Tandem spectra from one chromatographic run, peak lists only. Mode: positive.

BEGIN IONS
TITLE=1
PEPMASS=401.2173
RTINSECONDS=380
389.7089 39
387.9981 19
379.0026 38
378.0011 43
377.0009 17
367.9938 19
354.1762 21
353.6779 43
353.1740 39
352.6797 100
344.6586 17
338.9879 19
327.9823 15
117.9557 19
END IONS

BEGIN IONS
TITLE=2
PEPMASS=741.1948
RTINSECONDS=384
505.1037 19
504.1036 22
503.1074 83
430.0883 17
429.0883 49
416.0379 15
415.0406 26
359.0315 26
356.0706 13
355.0717 24
300.0620 29
299.0612 100
281.0512 20
239.0939 24
END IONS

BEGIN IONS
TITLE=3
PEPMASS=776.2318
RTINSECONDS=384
446.1228 13
445.1207 37
429.0889 20
373.0883 17
372.1027 50
371.1009 93
359.0301 23
357.0699 18
356.0700 24
355.0704 100
300.0645 12
299.0634 36
297.0835 27
223.0643 28
END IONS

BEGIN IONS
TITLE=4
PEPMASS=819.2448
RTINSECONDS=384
503.1059 26
446.1209 22
445.1180 31
430.0883 13
429.0911 28
373.1015 17
372.1058 39
371.1017 100
359.0291 25
356.0684 17
355.0717 63
341.0176 13
299.0605 36
223.0646 17
END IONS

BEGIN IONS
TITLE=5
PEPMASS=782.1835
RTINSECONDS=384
782.1840 100
447.1198 40
445.1267 28
429.0869 24
373.1031 62
372.1003 41
371.0985 31
357.0657 41
355.0674 26
301.0603 25
299.0609 38
285.0111 26
225.0635 32
223.0613 22
END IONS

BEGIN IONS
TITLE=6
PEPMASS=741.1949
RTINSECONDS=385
505.1082 31
504.1091 33
503.1121 57
431.0861 13
430.0898 15
429.0884 57
415.0362 38
359.0292 31
355.0713 21
301.0567 25
300.0630 22
299.0633 100
239.0945 32
167.0551 22
END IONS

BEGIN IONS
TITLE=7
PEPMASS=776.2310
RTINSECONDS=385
519.1406 17
446.1167 28
445.1240 41
431.0905 16
429.0909 25
373.1054 21
372.1012 50
371.1005 100
359.0307 29
357.0722 29
356.0768 38
355.0708 65
299.0632 48
223.0636 40
END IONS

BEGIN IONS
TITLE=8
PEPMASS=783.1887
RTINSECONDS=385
783.1897 90
781.1873 100
663.4628 14
505.0959 11
418.0344 10
413.7312 11
374.0997 14
373.0983 15
358.0681 11
357.0688 11
356.0710 19
337.1036 11
299.0588 18
298.0818 11
END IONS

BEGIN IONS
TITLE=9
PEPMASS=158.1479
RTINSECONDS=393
133.9682 34
125.0004 25
117.9510 42
116.9543 30
115.9611 100
102.0873 27
98.0293 27
END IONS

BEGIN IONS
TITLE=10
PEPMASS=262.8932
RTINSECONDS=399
261.1296 100
244.8892 4
233.9091 4
228.8963 5
END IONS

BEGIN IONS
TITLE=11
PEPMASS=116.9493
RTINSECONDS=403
116.9491 17
110.9527 42
94.9388 54
92.9426 100
76.9256 22
74.9305 94
END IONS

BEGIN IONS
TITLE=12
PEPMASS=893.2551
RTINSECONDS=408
446.1215 31
445.1200 51
429.0898 39
373.1006 18
372.1018 35
371.0999 92
359.0293 30
357.0692 24
356.0739 28
355.0687 100
299.0612 42
297.0829 17
239.0957 16
223.0640 27
END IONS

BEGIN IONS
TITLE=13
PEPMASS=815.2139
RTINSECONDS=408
429.0830 12
417.0445 12
359.0252 15
357.0692 14
356.0736 37
355.0697 100
301.0587 17
299.0658 31
285.0105 17
281.0544 15
239.0943 25
225.0448 12
167.0558 13
147.0630 13
END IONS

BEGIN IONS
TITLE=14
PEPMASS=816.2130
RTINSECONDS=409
504.1090 11
429.0872 27
418.9943 13
373.0822 11
359.0314 17
357.0675 26
356.0704 27
355.0694 100
300.0631 20
299.0620 37
281.0500 20
239.0979 35
225.0411 15
167.0536 13
END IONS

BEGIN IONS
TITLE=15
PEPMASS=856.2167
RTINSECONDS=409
447.1082 37
445.1273 29
431.0845 31
375.0814 28
374.1017 32
373.1044 29
372.1020 62
371.1006 35
357.0668 54
356.0723 100
355.0735 27
301.0647 44
299.0622 28
225.0601 31
END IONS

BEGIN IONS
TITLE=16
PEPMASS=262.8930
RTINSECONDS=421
261.1321 100
233.8987 7
END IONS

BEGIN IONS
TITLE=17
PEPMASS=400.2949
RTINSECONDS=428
388.0052 28
387.2010 8
387.0052 26
378.0038 100
377.0052 25
368.9988 27
368.0032 64
367.0031 9
358.9922 9
357.9917 15
347.9875 8
199.0704 7
149.9792 8
115.9610 7
END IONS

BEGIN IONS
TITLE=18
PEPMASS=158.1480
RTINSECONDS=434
152.9853 77
151.9809 45
148.9590 47
141.0794 43
135.9665 42
133.9714 74
115.9611 100
102.0834 34
END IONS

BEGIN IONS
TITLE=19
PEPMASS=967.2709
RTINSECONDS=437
447.1199 23
445.1211 65
431.0887 24
430.0906 34
429.0925 65
372.1025 45
371.1039 90
359.0295 23
356.0778 22
355.0708 100
341.0225 19
299.0602 42
281.0527 15
239.0956 17
END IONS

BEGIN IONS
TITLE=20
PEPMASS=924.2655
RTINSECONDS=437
446.1227 39
445.1185 37
430.0875 39
429.0947 66
373.1020 35
372.1040 29
371.1006 100
360.0273 25
359.0247 40
357.0724 20
356.0703 21
355.0720 98
299.0619 52
297.0870 23
END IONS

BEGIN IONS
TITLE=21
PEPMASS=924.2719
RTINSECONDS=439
922.0323 20
445.1260 45
431.0893 19
430.0912 19
429.0925 46
372.0988 29
371.1035 72
359.0275 16
357.0695 22
356.0751 39
355.0680 100
299.0605 35
285.0099 21
223.0604 28
END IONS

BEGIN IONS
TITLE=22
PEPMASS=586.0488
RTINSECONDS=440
586.0531 93
564.9105 49
564.7443 33
558.0067 100
391.9832 28
342.0389 26
329.9482 26
282.2772 25
243.0574 34
212.1101 25
167.0631 30
119.9541 26
115.9643 47
104.9986 27
END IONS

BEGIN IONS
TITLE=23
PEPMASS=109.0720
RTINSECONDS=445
109.0706 100
106.0220 10
97.0079 19
END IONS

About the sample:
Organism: Homo sapiens
Mass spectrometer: maXis
Run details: material: urine; clinical group: healthy
Study: DrugMetabolism
